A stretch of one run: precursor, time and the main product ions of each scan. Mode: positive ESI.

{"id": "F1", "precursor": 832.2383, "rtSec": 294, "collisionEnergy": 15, "mz": [355.0693,281.0526,356.0706,221.0846,266.9973,357.0671,281.0453,147.0660,282.0514,207.0326,341.0150,341.0216,832.2461,400.9837,267.0036,221.0906,342.0141,326.9682,267.9965,429.0850,415.0343,343.0103,222.0843,221.0787,268.9937,430.0914,283.0496,416.0335], "intensity": [999,504,500,309,296,205,200,197,189,188,179,147,136,130,118,104,84,83,80,78,77,69,69,67,55,50,50,43]}

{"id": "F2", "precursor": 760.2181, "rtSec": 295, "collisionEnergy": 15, "mz": [281.0504,184.0729,282.0502,221.0838,341.0190,343.0150,207.0329,147.0665,283.0449,355.0693,342.0225,760.2227,326.9628,283.0531,357.0707,282.0575,416.0392,417.0370,505.1016,341.0115,327.9639,265.0204,504.1070,342.0111,207.0386,431.0841,149.0457,209.0277], "intensity": [999,454,404,402,364,301,260,255,243,228,211,153,149,145,144,138,135,132,116,112,96,92,86,83,81,81,81,76]}

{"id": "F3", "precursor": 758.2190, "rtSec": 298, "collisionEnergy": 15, "mz": [281.0510,341.0169,184.0737,282.0504,147.0657,221.0828,207.0303,355.0700,283.0490,429.0903,326.9649,266.9995,342.0177,415.0372,503.1014,416.0311,222.0849,343.0143,505.1025,207.0358,327.9658,758.2170,149.0446,324.9820,503.1125,209.0270,356.0677,429.0804], "intensity": [999,423,368,300,248,247,171,163,149,143,143,133,120,108,95,84,71,71,66,60,59,57,56,52,49,40,40,36]}

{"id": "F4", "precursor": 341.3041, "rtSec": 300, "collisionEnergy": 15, "mz": [240.2317,241.2382,296.2945,341.3061,121.1023,281.0462,324.9926,324.9810,181.0922,213.2000,109.1066,284.0793,187.0766,311.1044,242.2359,241.2332,107.9759,239.1754,226.2112,171.0555,240.0985], "intensity": [999,142,99,56,44,42,41,40,40,40,39,39,38,38,37,36,31,31,31,31,31]}

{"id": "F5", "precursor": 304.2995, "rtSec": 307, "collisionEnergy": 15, "mz": [304.2983,212.2368,213.2400,213.2457,262.1805,205.0174,247.1475,262.1749,200.1146,286.1515,206.1143,214.1219,210.1587,203.1153,288.2038,213.2323,229.1376,268.9828,287.1857,162.0918,189.0810,272.1684,197.0851,272.1624,265.0238,108.0794,260.1501,195.1826], "intensity": [999,979,160,107,72,64,61,60,59,58,54,50,49,47,47,46,45,45,45,44,42,41,40,39,39,38,38,37]}

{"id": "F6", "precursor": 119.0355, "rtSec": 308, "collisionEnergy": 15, "mz": [119.0345,119.0625], "intensity": [999,93]}

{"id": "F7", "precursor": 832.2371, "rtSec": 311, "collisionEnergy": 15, "mz": [355.0692,281.0510,221.0846,356.0706,341.0165,357.0671,267.0022,282.0512,147.0673,222.0847,266.9946,832.2453,415.0358,400.9827,184.0762,343.0129,207.0356,207.0302,429.0875,342.0189,832.2253,184.0691,401.9813,357.0588,223.0855,324.9841,208.0365,416.0357], "intensity": [999,752,433,270,261,186,160,143,134,126,126,107,107,105,101,93,80,79,70,64,62,51,50,49,45,43,39,39]}

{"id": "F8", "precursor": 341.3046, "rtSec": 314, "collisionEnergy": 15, "mz": [240.2333,341.3027,241.2339,326.9676,327.9677,153.0901,150.0417,296.2921,200.2015,109.1002,325.9921,195.0941,300.1358,183.1750,324.9828,225.2045], "intensity": [999,109,91,87,64,55,45,44,42,40,34,32,32,31,31,30]}

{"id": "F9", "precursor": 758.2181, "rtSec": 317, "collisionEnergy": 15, "mz": [281.0511,184.0733,341.0173,221.0839,207.0324,326.9654,282.0518,503.1049,355.0702,415.0364,429.0874,266.9969,147.0643,342.0164,147.0684,343.0143,283.0467,125.0004,327.9634,149.0449,416.0381,504.1032,356.0702,758.2155,417.0373,299.0618,222.0863,208.0348], "intensity": [999,843,430,318,277,216,199,150,145,131,126,119,112,110,106,85,82,78,74,68,67,58,54,54,47,47,46,45]}

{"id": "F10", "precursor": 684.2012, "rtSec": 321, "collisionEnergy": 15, "mz": [341.0174,429.0899,221.0850,207.0328,266.9991,342.0184,147.0663,355.0692,281.0495,343.0127,430.0848,400.9825,324.9885,684.2061,356.0699,355.0758,431.0870,222.0832,209.0281,325.9867,282.0511,431.0956,225.0433,149.0465,250.9687,357.0622,268.0047,357.0735], "intensity": [999,522,431,376,361,346,338,260,238,235,187,168,141,129,125,91,81,81,72,72,68,68,65,61,61,58,57,52]}

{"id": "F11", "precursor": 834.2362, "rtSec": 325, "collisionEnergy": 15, "mz": [355.0696,281.0505,221.0851,356.0720,357.0676,282.0521,266.9991,341.0160,147.0653,207.0316,342.0166,834.2338,327.9685,400.9843,283.0483,343.0099,326.9633,223.0809,222.0828,268.9937,222.0907,282.0439,430.0892,267.9977,417.0284,328.9593,651.5339,283.0423], "intensity": [999,934,669,668,586,529,411,286,262,250,180,180,161,141,139,139,135,124,117,115,109,102,96,93,91,90,87,84]}

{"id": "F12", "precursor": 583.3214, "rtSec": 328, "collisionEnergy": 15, "mz": [341.3053,155.0103,342.3107,479.1877,342.3022,481.2025,343.3102,156.0153,343.1899,421.2731,499.2254,137.1319,421.2672,499.2126,267.2710,109.1023,110.0960,445.2915,269.2258,537.2272,566.3213,156.0998,422.2676,497.2047], "intensity": [999,859,195,102,86,83,76,72,71,65,63,49,43,42,42,41,38,36,35,35,34,31,31,31]}

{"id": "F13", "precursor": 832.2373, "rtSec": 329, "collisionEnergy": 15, "mz": [355.0680,281.0505,221.0842,356.0703,266.9986,147.0663,341.0169,355.0761,222.0857,207.0336,282.0489,357.0637,342.0213,415.0337,400.9838,326.9651,832.2396,357.0741,429.0843,283.0527,341.0255,184.0726,267.9953,503.1042,223.0836,149.0461,343.0158,268.0024], "intensity": [999,907,577,422,338,289,279,269,207,204,186,131,117,107,107,105,97,89,72,69,68,62,57,57,57,52,46,42]}

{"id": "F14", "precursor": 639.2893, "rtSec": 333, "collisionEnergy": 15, "mz": [639.2890,463.2232,283.2588,136.9291,459.2165,621.2741,192.9573,501.3820,341.3067,184.0730,460.2233,199.1463,337.2745,283.0149,316.9913,361.2749,401.2617,339.2853,481.2272,339.2955,283.0241,115.0561,176.9908,361.2670,157.1015,618.7631,188.0923,515.1407], "intensity": [999,86,68,48,48,45,44,41,41,39,33,31,27,27,26,26,25,24,24,23,21,21,19,19,18,18,17,17]}

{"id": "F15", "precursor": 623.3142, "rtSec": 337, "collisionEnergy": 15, "mz": [623.3133,443.2510,341.3053,283.0192,461.2586,265.0050,342.3086,284.0221,444.2617,605.3030,269.2245,176.9914,288.2384,362.2744,381.2969,444.2512,203.0502,311.2375,265.0131,461.2722,155.0115,121.1031,293.2237,119.0856,363.2915,357.0424,363.2804,203.0550], "intensity": [999,585,428,390,97,89,80,77,68,67,57,54,52,51,48,46,46,44,42,42,37,36,34,31,29,27,27,27]}

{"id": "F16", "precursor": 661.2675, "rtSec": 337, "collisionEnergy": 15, "mz": [661.2685,481.2073,302.9644,495.2633,485.2010,482.2108,480.1883,496.2690,361.2782,304.9625,483.2063,479.1834,383.1410,483.2158,551.3395,551.3230,607.3860,439.2018,303.9630,643.2643,286.9902,580.3077,642.2423,499.2156,496.7692,304.8270,106.0654,153.1034], "intensity": [999,572,340,191,133,89,83,63,61,56,46,45,38,36,36,35,34,32,28,28,27,26,25,25,22,22,21,21]}

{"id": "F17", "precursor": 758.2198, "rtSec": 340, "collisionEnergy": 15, "mz": [281.0514,184.0742,341.0136,221.0843,282.0504,147.0663,207.0324,355.0664,415.0354,283.0482,342.0175,503.1055,341.0217,326.9639,429.0883,416.0384,326.9703,266.9949,758.2135,504.1064,758.2290,356.0722,430.0901,222.0848,299.0620,343.0130,208.0336,327.9619], "intensity": [999,485,323,283,259,243,218,169,166,154,146,137,131,114,113,106,104,91,90,84,78,77,60,60,55,50,44,43]}

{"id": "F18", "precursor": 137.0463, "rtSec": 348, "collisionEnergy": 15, "mz": [137.0468,119.0352,110.0347,107.1351,118.8775,108.8630,103.8740,120.0166,105.9185,110.9276,119.1339,111.0400,111.0362,123.0892,113.1066,110.0840,120.0322,110.9544,124.0998,105.1043,112.0329], "intensity": [999,424,350,101,80,71,61,54,52,52,40,40,39,37,36,33,33,30,29,29,24]}

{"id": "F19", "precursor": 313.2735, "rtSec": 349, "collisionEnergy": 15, "mz": [140.0171,166.0322,208.0427,149.0066,121.0113,133.0528,112.0220,141.0186,150.0101,148.0235,168.0289,209.0452,142.0146,209.0500,210.0380,138.0381,182.0257], "intensity": [999,570,409,359,120,81,67,61,56,48,38,38,37,35,35,35,32]}

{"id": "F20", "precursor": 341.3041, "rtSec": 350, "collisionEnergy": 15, "mz": [240.2319,326.9637,341.3091,241.2380,107.0872,296.2978,183.1716,281.0462,246.1850,253.1025,128.0733,142.0752,266.1170,135.1171,134.0978,152.0715,251.1147,161.0752,191.0052,325.9908,145.0984,183.9861,185.1283,120.0840,161.1068,242.1600,311.1469,192.0808], "intensity": [999,117,107,100,76,75,69,60,59,56,52,50,50,48,45,45,43,41,41,40,40,38,38,37,37,37,37,37]}

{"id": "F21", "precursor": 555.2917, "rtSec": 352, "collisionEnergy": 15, "mz": [313.2735,155.0111,314.2781,314.2702,393.2371,317.0646,477.2345,243.0321,109.0283], "intensity": [999,876,148,92,57,54,36,34,31]}

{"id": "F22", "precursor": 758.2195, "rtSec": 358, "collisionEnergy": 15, "mz": [281.0511,341.0165,221.0843,207.0323,147.0659,326.9641,184.0750,355.0690,415.0360,282.0468,343.0145,266.9984,429.0836,503.1083,430.0900,283.0527,283.0435,282.0555,429.0920,184.0704,149.0450,342.0158,327.9616,222.0864,758.2178,504.1067,342.0232,415.0457], "intensity": [999,381,279,213,209,168,156,154,137,121,105,101,90,76,74,66,65,64,54,54,51,48,46,46,45,44,43,41]}

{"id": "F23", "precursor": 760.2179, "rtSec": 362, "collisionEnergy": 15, "mz": [281.0511,341.0172,282.0514,283.0529,184.0722,343.0197,147.0658,281.0463,207.0314,221.0857,355.0684,266.9965,222.0839,342.0175,760.2216,417.0400,267.9972,284.0480,327.9649,223.0826,429.0894,209.0303,326.9677,324.9837,149.0447,282.0429,185.0762,208.0294], "intensity": [999,886,789,697,555,473,445,421,412,384,378,357,356,245,222,195,191,176,169,163,162,155,152,150,146,144,142,140]}

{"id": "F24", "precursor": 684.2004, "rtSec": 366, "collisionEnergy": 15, "mz": [341.0181,429.0859,207.0323,355.0700,221.0843,266.9985,281.0499,147.0644,342.0136,430.0881,222.0871,281.0553,356.0676,343.0119,357.0626,324.9894,684.1926,149.0443,431.0878,402.9845,431.0776,342.0227,148.0645,489.0560,267.9984,684.2079,400.9773,400.9878], "intensity": [999,414,391,364,316,270,217,155,151,117,108,106,103,97,89,87,84,82,71,61,59,59,57,57,57,54,50,47]}

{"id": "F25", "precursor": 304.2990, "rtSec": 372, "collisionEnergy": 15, "mz": [304.2988,212.2365,212.2408,213.2389,262.1788,214.1243,149.1035,272.1673,113.8797,188.8178,246.1849,188.1093,213.2478,124.0761,221.1624,294.3032,272.1543,238.7588,262.1836,237.2048,201.1358,232.1375,269.7787,277.2513,262.8337,244.0769,284.0979,185.8649], "intensity": [999,729,322,115,91,76,74,73,61,55,55,49,47,43,43,42,41,39,38,36,35,35,35,35,34,33,33,31]}

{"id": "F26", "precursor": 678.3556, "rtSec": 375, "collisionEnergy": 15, "mz": [678.3537,501.1742,149.0688,664.4573,607.3786,439.1967,495.2621,302.9699,327.0812,439.2100,181.0095,547.2500,155.1580,552.3302,166.1433,511.3711,639.2784,144.0986,179.1217,501.1838,605.1030,167.1196,481.1274,551.3212,166.0724,329.0244,518.2714,183.1549], "intensity": [999,165,115,107,76,74,67,62,57,53,52,52,50,50,49,48,47,46,43,43,42,41,41,41,39,39,39,37]}

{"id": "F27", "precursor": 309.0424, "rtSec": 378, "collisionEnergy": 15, "mz": [174.9896,166.0322,152.0694,165.0689,140.0151,253.1903,123.0981,173.1328,181.0134,167.1366,236.2019,192.1125,221.1449,208.0401,209.1303,210.1549,110.0955,236.1309,149.0070,202.1255,222.9319,255.9343,181.0253,171.1135,206.1323,209.1044,151.9552,237.7614], "intensity": [999,945,855,855,675,585,551,540,535,518,484,450,439,427,427,427,416,416,405,405,405,394,376,371,371,371,360,360]}

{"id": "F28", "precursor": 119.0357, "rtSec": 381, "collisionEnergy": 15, "mz": [119.0350,109.8374,112.2542], "intensity": [999,235,152]}

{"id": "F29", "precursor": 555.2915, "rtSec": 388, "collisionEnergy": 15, "mz": [159.0280,291.0699,313.2723,155.0114,311.0305,137.0448], "intensity": [999,639,97,87,79,55]}

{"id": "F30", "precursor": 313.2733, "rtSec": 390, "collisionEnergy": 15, "mz": [181.0101,181.0053,313.2716,166.0314,119.0857,234.1269,211.7847,299.2099,154.0651,183.0927,107.0892,258.2583,194.1561,149.0858,242.0835,270.9715,137.1340,275.1815,128.0636,272.0754,254.8195,181.1055,155.1064,208.0428,240.1748,255.1169,271.2835,181.0950], "intensity": [999,696,647,542,397,363,274,263,252,229,218,213,208,207,207,207,201,196,190,190,179,175,168,168,162,157,157,151]}

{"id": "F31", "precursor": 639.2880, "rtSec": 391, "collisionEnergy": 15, "mz": [565.1589,639.2877,626.1714,567.1528,569.1522,625.1785,283.0187,624.1719,283.2645,624.1592,184.0700,544.3297,374.0230,506.4815,272.1186,533.5939,564.7504,510.1002,568.1405,507.1382,546.2463,333.0181,565.1451,510.1393,626.0601,627.1654,112.0847,105.0724], "intensity": [999,776,564,517,474,437,400,384,352,352,325,288,283,272,256,256,256,250,240,235,235,229,223,219,213,208,192,181]}

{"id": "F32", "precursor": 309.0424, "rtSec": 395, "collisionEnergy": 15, "mz": [253.1892,181.0103,156.0762,149.1000,174.9923,262.1779,190.0938,127.0272,142.0776,252.1183,152.0717,163.0886,193.1698,149.0932,160.0853,163.1115,173.0603,297.1259,110.0952,140.1446,191.0944,251.9690,112.1105,177.1216,185.1284,248.1140,137.0490,151.1116], "intensity": [999,938,729,548,500,479,449,429,429,429,410,410,410,399,390,379,370,370,359,359,359,359,350,350,350,350,340,340]}

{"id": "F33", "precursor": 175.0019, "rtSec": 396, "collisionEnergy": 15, "mz": [132.0857,173.0811,120.0185,133.0760,131.0880,147.1060,147.0794,112.0191,116.0742,159.0922,106.0731,149.0355], "intensity": [999,888,799,644,577,555,511,420,400,355,333,311]}

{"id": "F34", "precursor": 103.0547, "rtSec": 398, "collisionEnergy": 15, "mz": [103.0554,103.0507], "intensity": [999,232]}

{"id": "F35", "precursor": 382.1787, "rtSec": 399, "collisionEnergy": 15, "mz": [185.0983,126.0249,186.1021,125.0170,127.0316,187.0943,170.0746], "intensity": [999,276,134,70,63,46,31]}

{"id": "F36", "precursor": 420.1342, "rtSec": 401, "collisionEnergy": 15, "mz": [333.0654,223.0534,207.9700,420.1317,335.0623,163.9778,317.0683,334.0696,350.8796,315.3089,262.1779,179.9743,197.1332,137.0455,164.9865,113.9706,229.1439,390.0237,316.1451,282.8615,225.2385,196.1650,310.2132,340.9216,159.0254,263.0136,243.1149,402.2638], "intensity": [999,570,428,282,201,99,97,81,75,66,62,61,56,53,53,50,48,48,47,46,45,44,42,42,40,40,40,40]}

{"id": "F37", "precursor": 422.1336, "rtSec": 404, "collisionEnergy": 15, "mz": [334.0709,333.0701,156.0952,225.0505,110.0707,223.0495,309.1803,226.1164,209.9667,172.1149,242.2255,165.9760,155.0107,183.1369,335.0669,198.0795,374.1202,210.0251,264.1397,284.2088,231.0438,267.0585,208.9655,197.1310,239.1767,382.2121,418.9697,160.1187], "intensity": [999,884,626,535,464,359,289,281,260,246,246,239,211,211,207,204,204,197,197,197,190,190,189,183,183,183,183,176]}

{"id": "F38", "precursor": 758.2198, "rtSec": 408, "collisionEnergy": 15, "mz": [281.0512,341.0170,147.0653,207.0322,184.0726,221.0814,282.0519,342.0169,355.0683,221.0867,415.0400,283.0484,266.9977,326.9634,475.1707,343.0157,429.0848,208.0340,503.1053,505.0983,149.0469,429.0942,504.1024,328.9668,299.1356,758.2262,222.0874,415.0304], "intensity": [999,496,279,279,269,234,233,219,192,170,130,130,119,118,105,98,97,94,93,89,87,86,85,65,64,63,63,63]}

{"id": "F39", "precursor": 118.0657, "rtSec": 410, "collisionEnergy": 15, "mz": [103.0537,118.0667,103.0572,118.0618,115.8819,105.9981,111.8871,104.9938,114.1527,101.8740,110.0744,105.0074,108.9018,109.0519,110.0306], "intensity": [999,746,551,132,125,81,78,71,71,66,64,58,51,51,47]}

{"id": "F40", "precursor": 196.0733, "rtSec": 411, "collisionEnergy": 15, "mz": [196.0730,129.1050,182.1151,112.1021,111.0925,120.9432,123.0941,156.9636,153.0577,125.1196,154.1249,146.9944,145.0730,122.0826,135.0800], "intensity": [999,332,332,210,181,181,175,169,152,151,146,134,123,111,87]}

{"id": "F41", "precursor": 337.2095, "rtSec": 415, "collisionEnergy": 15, "mz": [180.0999,185.0983,126.0250,181.1001,186.0982], "intensity": [999,355,102,69,33]}

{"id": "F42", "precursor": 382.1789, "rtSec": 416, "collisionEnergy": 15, "mz": [185.0982,126.0249,186.1022,127.0322,125.0168,170.0757,187.0946], "intensity": [999,276,124,66,48,36,36]}

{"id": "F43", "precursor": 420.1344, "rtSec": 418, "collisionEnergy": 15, "mz": [333.0662,223.0527,223.0574,334.0667,335.0651,334.0751,207.9680,207.9739,209.0286,179.9746,420.1320,361.0597,267.0469,149.0965,192.0540,163.9828,333.0961,121.8773,218.8520,369.2115,155.0926,251.9826,217.2635,220.7598,404.6918,208.0250,102.1367,197.7758], "intensity": [999,185,152,111,82,74,68,67,59,57,57,55,47,45,41,38,38,37,36,36,35,35,33,33,33,32,31,31]}

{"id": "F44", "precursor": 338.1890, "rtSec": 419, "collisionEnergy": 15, "mz": [185.0982,126.0248,180.0995,170.0496,301.1459,186.1021,125.0172,140.0379,124.0434,127.0343,181.1024,284.1146,170.0735,338.1880,108.0132,152.0403], "intensity": [999,454,448,168,164,140,98,88,78,71,67,56,51,44,38,31]}

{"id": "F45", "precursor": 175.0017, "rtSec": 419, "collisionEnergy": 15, "mz": [107.0364,160.0439,144.0788,134.0497,100.0860,110.0339,120.9838,132.0680,108.0450,118.0617,107.0623,101.0363], "intensity": [999,908,340,284,261,238,234,216,193,188,170,159]}

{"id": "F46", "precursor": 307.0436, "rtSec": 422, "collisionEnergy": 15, "mz": [175.0015,159.0218,162.0965,262.1785,104.9134,136.9293,123.8457,178.0970,118.9230,187.1005,153.9800,248.9114,300.1738,182.9226,102.9289,126.9992,192.9815,194.1584,274.2622,145.1396,202.1628,206.1149,241.8591,139.1015,184.0148,211.0519,305.2662,181.0122], "intensity": [999,375,291,258,221,210,207,207,201,194,191,191,184,181,177,171,171,171,171,167,164,161,161,157,157,154,154,151]}

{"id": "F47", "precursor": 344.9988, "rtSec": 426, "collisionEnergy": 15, "mz": [204.1509,149.1070,254.2483,257.1812,241.2398,173.1581,241.2298,228.1836,254.2854,209.0481,158.1174,255.2535,214.0919,315.9250,122.0820,136.9147,115.0885,217.1313,326.9560,147.1035,330.1698,121.0163,268.0207,112.0600,140.0569,198.0758,198.1471,229.1026], "intensity": [999,874,859,819,786,652,629,624,624,611,597,597,596,569,526,486,485,472,472,458,458,444,444,430,416,416,416,416]}

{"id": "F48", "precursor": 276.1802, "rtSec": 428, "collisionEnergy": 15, "mz": [201.0464,144.1021,276.1820,173.0524,171.0360,203.0701,177.0098,202.0510,125.0204,183.0346,165.0730,120.0812,135.0288,154.0812,175.0077], "intensity": [999,256,195,138,115,74,61,55,52,43,40,40,35,34,33]}

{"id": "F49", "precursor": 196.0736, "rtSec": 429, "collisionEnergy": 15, "mz": [196.0753,182.0785,135.0819,152.1102,177.0902,146.0702,129.1013,172.1075,121.0752,138.9495,141.0700,111.0910,154.0700,170.1083,167.0810,148.0663,164.0736,166.0748,133.0773,180.0549], "intensity": [999,201,176,100,97,93,86,82,79,75,74,68,68,68,61,54,54,54,50,50]}

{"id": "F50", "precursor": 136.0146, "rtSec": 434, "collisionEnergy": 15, "mz": [110.0337,120.0122,120.0178], "intensity": [999,336,287]}

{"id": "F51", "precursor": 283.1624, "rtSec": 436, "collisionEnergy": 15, "mz": [166.0843,144.1026,140.0692,167.0880], "intensity": [999,472,282,53]}

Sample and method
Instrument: Waters SYNAPT G2-S
